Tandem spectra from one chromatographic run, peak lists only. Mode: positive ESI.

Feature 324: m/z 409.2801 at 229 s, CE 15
112.897  881, 143.105  310, 147.118  402, 155.917  262, 175.134  253, 188.067  356, 199.120  1000, 202.076  483, 208.109  253, 216.096  299
217.052  402, 224.996  379, 230.119  379, 232.176  299, 234.865  241, 266.916  448, 273.212  655, 290.064  448, 295.016  264, 306.274  425
306.687  322, 312.297  322, 315.059  310, 316.301  621, 328.080  356, 333.151  379, 339.250  299, 348.164  253, 349.088  230, 354.860  724
374.220  448, 384.360  828, 391.345  391, 393.217  379, 394.269  299, 409.284  802

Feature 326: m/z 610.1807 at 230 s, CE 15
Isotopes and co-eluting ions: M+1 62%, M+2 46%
120.986  33, 147.066  198, 148.069  41, 149.045  57, 207.032  53, 221.084  464, 222.080  56, 222.087  107, 223.083  64, 234.904  35
250.968  26, 265.019  37, 266.999  649, 268.001  174, 268.996  138, 281.051  556, 282.051  148, 283.050  80, 283.263  35, 285.006  40
326.963  150, 327.967  38, 341.017  66, 355.069  1000, 356.068  414, 357.067  330, 384.950  30, 400.984  286, 401.985  149, 402.983  97
415.039  112, 416.036  41, 439.353  29, 489.052  29, 606.717  34, 610.178  124

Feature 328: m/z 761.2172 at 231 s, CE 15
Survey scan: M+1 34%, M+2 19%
112.897  222, 147.063  189, 149.043  154, 149.062  125, 207.032  388, 208.031  176, 209.032  130, 221.084  570, 222.084  164, 223.080  139
281.050  888, 282.051  728, 283.048  1000, 284.040  120, 284.051  262, 299.063  114, 326.966  168, 327.969  126, 328.959  122, 328.967  119
329.960  117, 341.019  507, 342.016  420, 343.013  487, 344.013  277, 355.068  142, 356.072  167, 357.068  257, 415.036  155, 416.037  117
417.030  193, 418.031  173, 431.083  247, 432.079  142, 505.101  243, 761.212  336

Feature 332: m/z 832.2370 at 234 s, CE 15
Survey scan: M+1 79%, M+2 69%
147.062  38, 147.067  150, 161.063  27, 207.031  151, 208.031  39, 218.157  49, 221.084  396, 222.083  85, 223.081  57, 266.994  62
267.001  173, 267.998  49, 268.994  24, 281.051  748, 282.051  180, 283.048  77, 284.049  39, 298.104  26, 326.968  108, 341.016  166
341.023  94, 342.020  58, 355.069  1000, 356.071  396, 357.066  196, 368.859  30, 400.984  73, 401.984  58, 402.981  39, 415.033  125
416.037  62, 429.090  46, 430.089  46, 503.102  53, 530.967  25, 832.237  235

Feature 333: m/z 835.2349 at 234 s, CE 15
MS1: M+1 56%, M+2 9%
112.896  125, 139.913  170, 147.065  306, 149.049  126, 151.042  131, 207.037  266, 209.030  170, 221.081  327, 221.088  436, 222.084  403
223.082  328, 266.998  288, 267.999  231, 268.997  239, 281.050  1000, 282.049  263, 282.056  238, 283.049  644, 284.047  188, 299.065  125
326.963  141, 341.016  475, 342.018  186, 343.012  352, 355.069  929, 356.070  866, 357.063  750, 357.073  196, 358.062  215, 359.064  140
431.083  278, 505.098  198, 565.518  207, 804.010  139, 810.590  150, 835.229  533

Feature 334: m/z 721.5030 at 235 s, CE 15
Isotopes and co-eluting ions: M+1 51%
110.059  339, 112.896  761, 113.078  413, 131.070  670, 134.153  303, 143.003  284, 149.130  321, 171.012  367, 175.957  275, 181.097  321
235.132  303, 236.862  303, 264.923  679, 306.851  321, 332.373  312, 332.807  587, 344.075  486, 347.271  633, 396.232  413, 421.812  293
431.990  339, 436.358  495, 439.349  321, 547.221  330, 551.503  1000, 579.960  358, 598.166  284, 601.866  303, 618.520  339, 639.496  367
663.462  633, 677.188  688, 706.375  413, 707.715  339, 714.038  312, 721.513  624

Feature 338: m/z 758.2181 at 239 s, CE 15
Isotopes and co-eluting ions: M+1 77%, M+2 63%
147.066  231, 148.068  32, 149.045  72, 207.032  170, 221.085  279, 222.087  65, 223.080  34, 265.018  21, 266.999  118, 267.998  30
281.050  1000, 282.050  260, 283.049  74, 283.054  43, 299.059  31, 324.987  31, 326.965  116, 327.967  53, 341.017  418, 342.013  83
342.020  74, 343.013  66, 355.068  128, 356.068  47, 415.036  165, 416.037  48, 417.030  33, 429.087  164, 430.090  61, 431.082  45
503.106  167, 504.111  67, 505.105  54, 547.524  66, 758.218  219

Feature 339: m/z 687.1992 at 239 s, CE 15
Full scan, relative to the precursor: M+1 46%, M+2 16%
147.066  328, 149.066  172, 207.031  617, 208.029  130, 208.035  235, 209.031  422, 221.084  425, 222.084  335, 223.080  294, 266.996  303
268.008  141, 268.995  138, 283.048  214, 295.099  211, 341.018  896, 342.017  752, 342.025  153, 343.012  522, 343.019  460, 344.009  159
344.017  202, 345.008  154, 355.071  188, 356.072  402, 358.065  168, 402.977  186, 429.082  151, 430.085  151, 430.095  241, 431.086  1000
432.087  508, 433.088  228, 491.053  137, 601.254  156, 684.105  136, 687.196  355

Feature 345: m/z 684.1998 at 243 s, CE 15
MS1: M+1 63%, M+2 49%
135.958  76, 147.065  253, 148.066  49, 149.045  65, 207.033  313, 208.032  72, 209.031  33, 221.084  333, 222.086  89, 266.998  344
267.999  49, 268.997  35, 281.050  212, 282.054  39, 283.049  34, 285.005  33, 295.105  57, 324.985  127, 325.991  32, 341.017  1000
342.017  302, 343.014  209, 355.069  400, 356.068  133, 357.067  101, 358.065  33, 359.025  57, 400.985  150, 401.984  35, 402.986  54
429.087  568, 430.087  308, 431.087  129, 432.086  37, 475.001  38, 684.203  172

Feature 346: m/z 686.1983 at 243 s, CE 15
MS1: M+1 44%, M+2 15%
147.065  399, 148.065  86, 149.045  159, 149.064  92, 207.031  408, 207.813  216, 208.034  236, 209.030  217, 221.085  595, 222.088  183
223.078  145, 266.999  398, 267.995  100, 268.004  143, 268.998  245, 281.051  269, 282.050  209, 283.053  187, 324.983  166, 325.986  139
341.017  1000, 342.015  610, 342.027  169, 343.015  888, 344.016  254, 355.068  374, 355.078  93, 356.071  359, 357.068  225, 401.986  228
402.982  166, 429.088  498, 430.085  649, 431.087  749, 432.084  243, 686.199  398

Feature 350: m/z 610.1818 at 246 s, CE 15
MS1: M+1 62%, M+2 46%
147.065  132, 147.070  39, 149.046  59, 193.988  37, 207.033  35, 221.083  425, 222.084  91, 223.082  25, 223.089  28, 250.963  30
250.973  30, 265.020  71, 266.998  625, 267.999  178, 268.996  146, 281.051  424, 282.045  41, 282.052  123, 283.045  68, 285.010  82
326.967  95, 341.021  27, 355.069  1000, 356.067  219, 356.074  167, 357.069  130, 358.068  95, 400.976  51, 400.984  199, 401.978  50
401.987  64, 402.981  37, 415.039  26, 416.042  24, 583.081  65, 610.180  72

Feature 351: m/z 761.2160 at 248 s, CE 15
147.066  359, 148.066  82, 149.062  90, 208.032  142, 221.084  329, 222.081  190, 222.087  95, 223.086  180, 267.002  171, 268.020  102
281.051  1000, 282.052  593, 283.048  538, 284.042  137, 284.053  132, 285.044  99, 299.064  133, 300.061  88, 327.964  140, 328.962  160
341.017  271, 342.012  144, 342.021  204, 343.012  260, 343.022  168, 355.068  187, 357.066  91, 358.066  102, 416.033  145, 417.036  144
429.095  112, 431.083  198, 432.084  148, 505.102  235, 507.107  122, 761.218  205

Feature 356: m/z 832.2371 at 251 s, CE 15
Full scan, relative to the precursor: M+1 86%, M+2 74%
147.062  39, 147.067  166, 148.067  45, 149.045  65, 207.033  133, 221.085  435, 222.084  76, 266.998  276, 267.998  68, 268.004  63
281.048  375, 281.054  302, 282.052  150, 283.050  64, 285.008  39, 295.101  38, 324.985  35, 326.966  99, 341.017  277, 342.018  96
343.015  57, 355.069  1000, 356.069  422, 357.061  81, 357.071  56, 400.977  38, 400.986  91, 415.031  46, 415.042  55, 416.038  42
429.086  98, 431.082  49, 503.106  47, 505.106  58, 577.123  46, 832.238  223

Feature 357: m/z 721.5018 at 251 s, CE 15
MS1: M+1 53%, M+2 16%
111.045  260, 128.147  443, 155.079  494, 156.097  234, 160.900  266, 176.217  234, 211.752  956, 238.259  228, 281.726  975, 367.776  215
426.371  297, 430.150  222, 439.199  215, 454.063  247, 465.362  209, 469.836  215, 492.824  228, 508.479  203, 522.193  209, 534.521  260
539.342  203, 539.578  253, 564.190  203, 579.757  437, 586.020  304, 589.107  279, 593.669  228, 621.641  209, 642.446  260, 664.683  209
665.478  203, 692.433  215, 693.454  266, 696.401  209, 703.745  253, 721.505  1000

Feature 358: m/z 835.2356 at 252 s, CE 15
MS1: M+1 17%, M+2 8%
112.897  96, 147.066  154, 149.045  67, 207.034  152, 221.086  573, 222.085  241, 223.085  341, 266.999  469, 268.002  119, 281.050  642
282.051  547, 283.044  251, 283.053  248, 295.105  76, 324.988  105, 325.996  85, 326.962  106, 341.013  135, 342.017  191, 343.014  281
355.068  913, 356.068  380, 357.067  1000, 358.070  295, 415.031  147, 415.042  70, 417.036  73, 430.098  131, 431.083  70, 505.100  69
563.500  102, 564.503  94, 683.632  82, 777.308  78, 828.081  93, 835.232  244

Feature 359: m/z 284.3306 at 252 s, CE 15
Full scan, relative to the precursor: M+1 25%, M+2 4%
123.114  21, 124.095  15, 128.058  22, 135.092  17, 144.960  20, 147.077  35, 150.102  18, 151.022  27, 159.107  16, 172.104  15
176.034  14, 179.096  17, 184.100  16, 194.093  16, 210.996  16, 211.059  14, 225.099  16, 225.118  17, 226.113  37, 226.276  21
226.999  18, 227.089  16, 229.156  35, 230.279  19, 243.204  26, 250.967  26, 251.966  29, 251.972  25, 253.957  13, 258.126  20
266.997  25, 267.158  20, 268.000  13, 268.976  15, 270.013  30, 284.330  1000

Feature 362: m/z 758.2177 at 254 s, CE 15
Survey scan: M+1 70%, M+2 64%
136.026  38, 147.065  234, 149.044  48, 207.032  226, 208.032  23, 209.030  42, 221.084  225, 222.086  67, 223.082  39, 266.998  103
281.050  1000, 282.051  316, 283.041  29, 283.050  114, 295.106  28, 299.058  25, 324.987  64, 326.965  134, 327.964  61, 328.968  28
341.018  421, 342.018  126, 343.016  66, 355.069  147, 356.069  44, 359.027  23, 415.034  167, 416.036  95, 429.089  156, 430.089  62
431.085  43, 503.103  132, 503.113  64, 504.106  86, 505.103  37, 758.217  170

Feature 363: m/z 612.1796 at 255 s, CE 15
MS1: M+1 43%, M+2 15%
147.065  430, 149.047  125, 176.875  196, 221.082  635, 221.089  167, 222.081  309, 222.090  221, 223.085  117, 267.000  936, 267.996  117
268.002  215, 268.989  139, 268.998  850, 281.050  537, 282.052  662, 283.045  136, 283.050  291, 283.262  146, 285.011  119, 303.866  108
326.963  182, 328.963  148, 355.069  1000, 356.068  726, 357.061  500, 357.070  667, 358.064  334, 400.984  179, 401.982  180, 402.976  205
402.986  135, 416.036  112, 417.031  175, 491.405  122, 533.420  123, 612.179  394

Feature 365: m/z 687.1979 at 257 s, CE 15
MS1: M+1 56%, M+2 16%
112.897  114, 147.065  312, 148.066  183, 149.066  116, 207.034  363, 208.033  153, 209.025  111, 209.032  106, 221.085  158, 222.085  224
223.058  83, 223.079  333, 224.083  92, 267.004  109, 268.995  341, 281.048  262, 282.053  316, 326.986  168, 341.016  419, 342.017  592
343.014  1000, 344.010  253, 345.021  110, 355.068  201, 356.070  211, 357.067  435, 358.055  84, 400.983  159, 402.983  252, 429.085  261
430.089  132, 431.086  619, 431.100  154, 432.086  337, 433.087  123, 687.194  320

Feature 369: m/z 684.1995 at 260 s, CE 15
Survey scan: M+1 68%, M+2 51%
147.066  193, 148.068  37, 149.044  29, 207.033  448, 208.031  43, 208.038  33, 209.030  54, 221.083  374, 222.084  110, 223.081  72
225.045  44, 226.043  36, 266.997  303, 267.997  45, 268.005  27, 268.996  42, 281.051  286, 282.052  60, 324.985  122, 341.017  1000
342.016  369, 343.014  230, 344.014  47, 355.069  370, 356.071  147, 357.065  52, 400.979  88, 400.987  51, 401.983  86, 402.982  37
429.087  596, 430.086  240, 431.074  32, 431.084  156, 432.085  58, 684.197  148

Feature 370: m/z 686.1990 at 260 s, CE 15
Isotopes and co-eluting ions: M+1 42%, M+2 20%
112.896  145, 147.066  588, 207.031  611, 208.031  276, 209.031  331, 221.083  975, 222.085  320, 223.078  153, 225.042  146, 266.998  631
267.997  358, 268.997  172, 281.050  590, 282.053  190, 324.984  224, 341.012  646, 341.019  1000, 342.014  635, 342.023  786, 343.015  979
344.010  157, 355.062  246, 355.069  303, 356.069  637, 357.060  162, 357.069  473, 400.986  178, 401.989  243, 402.982  142, 429.088  479
430.084  537, 430.093  446, 431.083  872, 431.092  380, 432.082  370, 686.195  658

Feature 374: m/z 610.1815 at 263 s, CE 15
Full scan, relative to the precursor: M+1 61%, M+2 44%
147.065  141, 147.070  33, 149.044  28, 207.031  39, 221.084  326, 222.087  35, 223.084  36, 250.967  68, 265.017  59, 266.998  731
267.996  109, 268.995  59, 269.992  27, 281.051  489, 282.050  115, 283.044  31, 283.051  25, 283.262  30, 326.965  68, 327.961  30
355.069  1000, 356.070  278, 357.064  160, 358.064  26, 384.957  50, 400.979  100, 400.986  106, 401.984  52, 402.977  36, 403.978  25
415.038  62, 416.037  40, 465.844  31, 489.054  36, 570.619  31, 610.181  136

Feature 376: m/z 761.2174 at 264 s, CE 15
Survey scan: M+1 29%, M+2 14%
147.066  206, 189.790  81, 207.034  191, 221.083  121, 221.088  102, 222.081  95, 222.087  188, 223.083  159, 268.998  128, 281.046  295
281.052  1000, 282.051  609, 283.049  570, 284.043  139, 299.060  75, 326.964  92, 326.981  80, 327.964  84, 328.964  116, 341.016  389
342.014  146, 343.015  604, 355.069  172, 356.066  96, 415.030  76, 416.036  102, 417.034  93, 429.089  172, 431.081  101, 432.088  153
503.101  98, 505.092  78, 505.101  129, 622.395  81, 761.207  147, 761.226  83

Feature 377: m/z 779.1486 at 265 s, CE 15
112.895  81, 167.109  69, 184.069  141, 214.141  55, 220.907  87, 232.080  71, 244.781  69, 253.046  55, 285.152  57, 301.200  78
335.980  60, 359.431  57, 384.780  76, 441.100  72, 506.424  58, 507.442  88, 509.456  180, 522.346  79, 535.470  74, 536.485  67
565.926  109, 606.742  99, 609.263  83, 622.153  131, 646.930  65, 649.471  58, 665.609  64, 677.359  58, 696.110  72, 711.644  72
742.065  60, 770.402  78, 771.501  57, 777.537  83, 779.140  827, 779.154  1000

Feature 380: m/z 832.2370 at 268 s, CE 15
124.873  28, 147.064  195, 148.069  28, 207.033  186, 208.032  58, 221.085  489, 222.085  112, 223.086  42, 225.043  35, 266.999  333
268.001  44, 281.051  761, 282.052  158, 283.047  111, 326.966  103, 327.964  48, 341.015  207, 342.019  142, 343.014  32, 355.069  1000
356.066  265, 356.074  171, 357.066  135, 400.986  65, 415.027  27, 415.036  114, 416.041  33, 417.035  40, 429.087  132, 430.089  36
503.103  72, 504.101  27, 570.525  26, 577.116  37, 808.544  40, 832.241  131

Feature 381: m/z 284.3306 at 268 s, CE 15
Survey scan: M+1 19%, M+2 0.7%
100.073  18, 107.049  27, 116.085  19, 118.019  50, 134.940  20, 137.096  16, 142.074  19, 143.084  19, 154.090  26, 156.884  16
173.132  24, 178.130  36, 182.097  19, 182.996  16, 184.114  90, 184.169  36, 185.111  23, 186.112  16, 188.094  19, 195.983  21
198.128  37, 199.144  32, 210.035  36, 215.116  38, 228.133  50, 238.096  30, 242.240  45, 248.161  24, 249.277  57, 250.988  50
252.945  27, 253.041  21, 267.177  27, 268.295  18, 268.994  33, 284.332  1000

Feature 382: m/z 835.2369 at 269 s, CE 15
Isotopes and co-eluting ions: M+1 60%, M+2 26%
147.066  214, 149.044  97, 207.030  196, 221.083  461, 221.088  134, 222.085  246, 223.081  177, 266.999  304, 268.003  145, 281.050  534
282.048  423, 282.056  442, 283.047  640, 284.048  124, 327.967  85, 328.961  143, 341.015  202, 343.009  102, 343.018  234, 355.069  913
356.071  624, 357.068  1000, 358.069  167, 400.984  112, 402.988  79, 415.031  127, 417.034  118, 430.086  146, 431.086  164, 505.102  83
506.103  79, 549.489  94, 727.120  83, 808.580  94, 826.482  80, 835.234  453

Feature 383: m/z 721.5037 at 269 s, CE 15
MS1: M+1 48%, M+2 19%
112.897  164, 117.073  299, 117.092  289, 125.097  407, 129.057  277, 154.118  198, 168.065  187, 209.010  158, 212.853  192, 215.153  164
261.165  170, 262.166  164, 283.258  368, 295.160  181, 308.289  164, 328.082  294, 329.764  209, 340.853  294, 344.738  283, 391.121  249
402.748  294, 414.916  260, 420.753  164, 470.497  164, 496.112  328, 521.840  232, 528.608  170, 561.651  221, 622.805  187, 636.531  266
644.142  204, 652.752  317, 693.475  187, 695.361  187, 696.537  204, 721.498  1000

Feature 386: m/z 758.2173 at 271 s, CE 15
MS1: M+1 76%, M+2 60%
147.066  217, 149.046  28, 149.063  32, 207.032  165, 208.035  24, 221.084  309, 222.085  42, 223.082  23, 225.042  23, 265.021  52
266.997  96, 267.014  27, 281.050  1000, 282.051  256, 283.047  144, 324.984  43, 326.965  134, 327.965  53, 341.011  129, 341.018  336
342.018  153, 343.013  52, 355.068  232, 356.067  25, 356.074  24, 357.075  31, 415.037  120, 416.035  80, 417.038  38, 429.089  102
430.087  83, 431.082  47, 503.106  133, 504.105  80, 505.105  59, 758.218  185

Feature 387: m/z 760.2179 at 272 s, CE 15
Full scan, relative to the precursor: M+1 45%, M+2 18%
147.066  553, 149.062  112, 207.031  245, 208.029  104, 221.084  314, 221.091  124, 222.084  219, 266.019  118, 266.999  217, 267.998  112
268.996  119, 281.049  771, 281.054  753, 282.051  1000, 283.047  537, 283.054  125, 284.047  188, 326.964  156, 327.963  152, 328.962  178
341.017  708, 342.014  261, 342.020  325, 343.016  485, 355.067  197, 356.069  156, 357.073  103, 416.035  145, 429.087  127, 430.090  198
431.082  192, 431.093  96, 503.103  140, 504.104  150, 505.105  172, 760.217  700

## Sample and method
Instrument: Waters SYNAPT G2-S
